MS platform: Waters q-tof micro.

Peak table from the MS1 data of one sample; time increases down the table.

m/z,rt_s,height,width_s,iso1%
683.550,216,1.4e3,2,-
923.502,216,1.7e3,4,-
700.522,216,1.4e3,2,-
762.582,216,2.3e3,1,-
906.599,216,2.3e3,3,-
834.533,216,1.8e3,2,-
870.529,216,1.6e3,3,-
778.588,216,1.4e3,3,-
878.569,216,4.9e3,3,52
837.540,217,3.7e3,4,-
929.518,217,1.4e3,2,-
804.612,217,1.5e3,2,-
911.566,217,6.3e3,7,53
928.594,217,4.6e3,5,53
818.511,217,4.2e3,2,42
857.508,217,3.2e3,3,47
804.647,217,1.5e3,1,-
770.553,217,1.4e3,2,-
828.555,217,4.2e3,2,47
784.574,217,2.7e3,3,-
764.559,217,2.3e3,4,-
840.590,217,1.4e3,1,-
339.291,218,4.9e3,4,-
809.579,218,4.7e3,4,32
269.227,218,1.8e3,3,-
643.527,218,1.4e3,2,-
880.585,218,5.8e3,3,57
784.563,218,2.0e3,3,-
820.501,218,1.9e3,2,-
677.535,218,1.4e3,3,-
730.975,219,4.3e3,2,-
241.196,219,1.9e3,2,-
929.596,219,1.9e3,3,-
385.619,219,1.1e4,2,-
386.555,219,9.1e3,2,-
109.065,219,7.3e3,3,11
97.065,219,7.2e3,3,9
385.926,219,4.4e3,2,-
653.539,219,1.6e3,2,-
1155.739,219,3.9e3,2,63
791.669,219,2.7e3,3,-
581.311,219,1.4e3,1,-
734.558,219,7.6e3,4,28
255.210,219,1.5e3,3,-
407.329,220,1.0e4,3,36
523.472,220,3.7e3,2,40
834.526,220,1.9e3,3,-
719.569,220,1.4e3,2,-
750.506,220,1.4e3,2,-
792.670,220,1.8e3,2,-
763.508,220,3.5e3,3,46
764.524,220,2.1e3,3,-
778.545,221,1.7e3,1,-
743.542,221,4.8e3,8,-
790.551,221,3.3e3,3,42
770.512,221,1.9e3,1,-
776.517,221,1.6e3,4,-
776.529,221,1.4e3,2,-
724.543,222,3.6e3,2,-
743.486,222,2.6e3,3,-
791.534,222,1.8e3,2,-
789.526,222,9.3e3,4,-
810.504,222,2.1e3,4,-
740.519,222,1.4e3,3,35
734.561,222,5.0e3,6,-
810.513,222,2.2e3,2,-
742.478,222,5.4e3,3,47
721.497,222,1.4e3,5,53
339.290,222,2.1e3,4,-
795.499,222,1.8e3,2,-
895.561,222,1.4e3,2,-
730.465,223,1.5e3,4,48
717.526,223,3.8e3,4,-
770.552,223,1.6e3,2,-
760.583,223,1.3e3,2,-
800.574,223,1.8e3,2,54
769.575,223,2.8e3,2,-
714.534,223,1.5e3,2,-
747.520,224,3.1e3,3,-
708.549,224,2.9e3,3,43
730.674,224,1.6e3,3,-
716.524,224,8.1e3,4,-
718.529,224,1.4e3,3,-
730.792,224,1.4e3,3,-
845.529,224,3.9e3,4,-
790.524,224,3.3e3,2,-
730.689,224,1.8e3,3,-
1130.293,224,1.4e3,3,-
730.810,224,1.4e3,2,-
878.574,224,6.9e3,5,57
712.495,224,3.4e3,3,47
654.531,224,2.4e3,2,-
672.539,224,1.6e3,3,63
854.575,224,5.1e3,3,56
883.530,224,2.8e3,4,-
694.528,224,2.3e3,4,26
748.536,225,1.6e3,2,-
837.542,225,1.9e3,8,-
841.547,225,1.6e3,2,-
814.541,225,1.1e4,3,52
